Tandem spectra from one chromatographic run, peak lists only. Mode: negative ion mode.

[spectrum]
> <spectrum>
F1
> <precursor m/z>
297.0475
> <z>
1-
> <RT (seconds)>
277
#Product m/z, INTENSITY
297.048, 10000
149.009, 6904
264.985, 4221
281.014, 3286
130.830, 2612
74.999, 2277
59.973, 1964

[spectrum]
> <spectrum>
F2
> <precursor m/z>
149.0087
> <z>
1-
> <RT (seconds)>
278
#Product m/z, INTENSITY
149.009, 10000
93.000, 1025
65.997, 800
74.989, 751
65.013, 540
77.111, 462
67.880, 412
69.904, 378

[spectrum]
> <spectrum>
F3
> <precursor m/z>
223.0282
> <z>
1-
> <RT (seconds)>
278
#Product m/z, INTENSITY
223.028, 10000
93.000, 379
74.989, 334
149.009, 314
206.997, 173
59.012, 104
61.987, 61
194.981, 59

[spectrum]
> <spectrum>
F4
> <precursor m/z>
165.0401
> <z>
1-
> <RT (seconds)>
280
#Product m/z, INTENSITY
149.009, 10000
165.040, 1615
93.000, 648
74.989, 529
91.021, 387

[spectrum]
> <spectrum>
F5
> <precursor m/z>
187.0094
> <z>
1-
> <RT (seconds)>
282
#Product m/z, INTENSITY
159.014, 10000
59.012, 6562
117.003, 953
187.009, 715
159.051, 500
144.998, 386
115.024, 361

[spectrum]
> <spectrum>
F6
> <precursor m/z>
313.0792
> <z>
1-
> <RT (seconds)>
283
#Product m/z, INTENSITY
91.021, 10000
93.000, 1416
74.989, 1049
223.028, 622
297.048, 310

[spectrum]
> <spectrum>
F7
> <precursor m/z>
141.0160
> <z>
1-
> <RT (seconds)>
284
#Product m/z, INTENSITY
59.012, 10000

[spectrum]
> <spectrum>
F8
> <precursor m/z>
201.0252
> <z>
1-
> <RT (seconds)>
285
#Product m/z, INTENSITY
59.012, 10000
201.025, 1274
157.035, 605
159.014, 562

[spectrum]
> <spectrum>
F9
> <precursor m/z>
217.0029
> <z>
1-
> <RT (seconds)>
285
#Product m/z, INTENSITY
59.012, 10000
174.992, 5322
217.003, 1299
107.033, 588

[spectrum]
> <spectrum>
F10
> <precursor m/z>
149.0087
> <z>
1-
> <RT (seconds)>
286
#Product m/z, INTENSITY
149.009, 10000
93.000, 621
131.060, 408
74.989, 336
65.013, 323

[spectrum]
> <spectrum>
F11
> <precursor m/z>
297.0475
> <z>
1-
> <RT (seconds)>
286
#Product m/z, INTENSITY
297.047, 10000
149.008, 7754
264.984, 2810
171.927, 1638
137.016, 1552
51.986, 1278

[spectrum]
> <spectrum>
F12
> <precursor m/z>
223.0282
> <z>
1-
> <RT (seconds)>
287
#Product m/z, INTENSITY
223.028, 10000
74.989, 432
149.008, 411
93.000, 390
206.997, 255
59.012, 64

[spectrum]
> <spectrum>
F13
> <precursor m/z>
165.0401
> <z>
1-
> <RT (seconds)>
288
#Product m/z, INTENSITY
149.008, 10000
165.040, 1692
93.000, 677
74.989, 659
91.021, 463

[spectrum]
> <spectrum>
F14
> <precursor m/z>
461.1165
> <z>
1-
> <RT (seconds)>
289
#Product m/z, INTENSITY
371.066, 10000
89.041, 8032
281.016, 2566
339.004, 1475
445.086, 889
355.036, 805
282.996, 610
264.985, 444
461.117, 403

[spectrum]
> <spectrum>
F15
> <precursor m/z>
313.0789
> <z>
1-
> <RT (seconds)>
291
#Product m/z, INTENSITY
91.021, 10000
93.000, 1458
74.989, 1036
223.029, 512

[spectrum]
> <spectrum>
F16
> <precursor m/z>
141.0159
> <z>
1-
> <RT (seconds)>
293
#Product m/z, INTENSITY
59.012, 10000

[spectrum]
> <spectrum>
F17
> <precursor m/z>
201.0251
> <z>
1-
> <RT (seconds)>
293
#Product m/z, INTENSITY
59.012, 10000
201.025, 1472
158.893, 1417
99.925, 726
159.893, 598
159.014, 486
157.035, 462

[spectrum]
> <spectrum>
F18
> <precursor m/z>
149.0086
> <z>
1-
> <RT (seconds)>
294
#Product m/z, INTENSITY
149.008, 10000
93.000, 653
74.989, 649
131.060, 509
65.997, 398
53.961, 322

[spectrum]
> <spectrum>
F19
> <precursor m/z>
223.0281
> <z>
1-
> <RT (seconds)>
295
#Product m/z, INTENSITY
223.028, 10000
93.000, 420
149.009, 363
74.989, 348
206.996, 278
59.012, 122

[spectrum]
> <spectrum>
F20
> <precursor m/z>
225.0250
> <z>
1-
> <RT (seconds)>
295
#Product m/z, INTENSITY
225.025, 10000
165.040, 507
105.048, 462
182.911, 420
61.064, 376

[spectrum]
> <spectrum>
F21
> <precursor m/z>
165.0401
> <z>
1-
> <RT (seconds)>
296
#Product m/z, INTENSITY
149.009, 10000
165.040, 1630
93.000, 645
74.989, 563
91.021, 345

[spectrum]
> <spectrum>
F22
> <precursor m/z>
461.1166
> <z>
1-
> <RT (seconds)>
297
#Product m/z, INTENSITY
371.066, 10000
89.041, 8525
281.016, 3137
339.003, 1761
282.995, 999
445.087, 945
264.985, 502
461.118, 462
355.035, 391
267.936, 306

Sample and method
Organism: Homo sapiens
MS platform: Thermo Scientific Q Exactive Orbitrap
Treatment: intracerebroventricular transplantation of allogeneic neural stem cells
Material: cerebrospinal fluid
Clinical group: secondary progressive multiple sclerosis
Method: lipidomics negative mode
Time: run-in end (before transplantation)
This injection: time group: REND
Dataset: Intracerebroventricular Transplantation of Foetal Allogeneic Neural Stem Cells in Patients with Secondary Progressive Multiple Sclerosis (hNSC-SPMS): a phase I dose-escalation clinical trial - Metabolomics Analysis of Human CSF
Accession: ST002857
